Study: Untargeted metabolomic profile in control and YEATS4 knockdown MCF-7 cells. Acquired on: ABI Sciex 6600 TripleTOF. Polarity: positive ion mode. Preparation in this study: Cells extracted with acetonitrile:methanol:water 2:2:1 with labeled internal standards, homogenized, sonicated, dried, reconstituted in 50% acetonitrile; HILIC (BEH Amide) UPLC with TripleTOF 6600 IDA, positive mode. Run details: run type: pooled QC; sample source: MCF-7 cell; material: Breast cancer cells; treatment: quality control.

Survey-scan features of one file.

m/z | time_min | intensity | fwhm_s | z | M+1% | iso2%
198.192 | 0.69 | 1.1e4 | 4 | - | - | -
356.295 | 0.69 | 5.5e3 | 3 | - | - | -
235.189 | 0.69 | 5.5e3 | 3 | - | - | -
132.049 | 0.69 | 5.1e3 | 3 | - | - | -
157.081 | 0.69 | 4.2e3 | 3 | - | - | -
643.435 | 0.69 | 3.3e3 | 3 | - | - | -
355.296 | 0.69 | 3.2e3 | 4 | - | - | -
158.065 | 0.69 | 3.1e3 | 3 | - | - | -
811.592 | 0.69 | 3.1e3 | 2 | - | - | -
816.545 | 0.69 | 2.1e3 | 4 | - | - | -
272.267 | 0.69 | 1.9e3 | 4 | - | - | -
327.022 | 0.69 | 1.8e3 | 11 | - | - | -
238.186 | 0.69 | 1.5e3 | 5 | - | - | -
205.093 | 0.70 | 1.2e4 | 14 | 1 | 14 | -
298.285 | 0.70 | 9.7e3 | 4 | - | - | -
167.039 | 0.70 | 4.6e3 | 3 | - | - | -
433.349 | 0.70 | 4.5e3 | 3 | - | - | -
156.143 | 0.70 | 4.2e3 | 2 | - | - | -
282.289 | 0.70 | 3.7e3 | 3 | - | - | -
761.577 | 0.70 | 3.2e3 | 2 | - | - | -
150.031 | 0.70 | 2.9e3 | 6 | - | - | -
808.582 | 0.70 | 2.9e3 | 4 | 1 | 79 | -
250.997 | 0.70 | 2.8e3 | 3 | - | - | -
280.173 | 0.70 | 2.3e3 | 7 | - | - | -
391.299 | 0.70 | 2.0e3 | 5 | - | - | -
329.017 | 0.70 | 1.9e3 | 15 | - | - | -
211.178 | 0.70 | 1.9e3 | 8 | - | - | -
664.486 | 0.70 | 1.8e3 | 9 | - | - | -
818.563 | 0.70 | 1.8e3 | 4 | - | - | -
117.094 | 0.70 | 1.6e3 | 5 | - | - | -
733.549 | 0.70 | 1.6e3 | 4 | - | - | -
760.577 | 0.70 | 1.6e3 | 4 | - | - | -
119.038 | 0.70 | 1.5e3 | 6 | - | - | -
312.267 | 0.71 | 1.3e4 | 2 | - | - | -
671.530 | 0.71 | 9.9e3 | 2 | - | - | -
695.532 | 0.71 | 8.2e3 | 4 | - | - | -
86.098 | 0.71 | 3.2e3 | 4 | - | - | -
673.543 | 0.71 | 3.1e3 | 3 | - | - | -
516.395 | 0.71 | 2.9e3 | 4 | - | - | -
637.542 | 0.71 | 1.6e3 | 4 | - | - | -
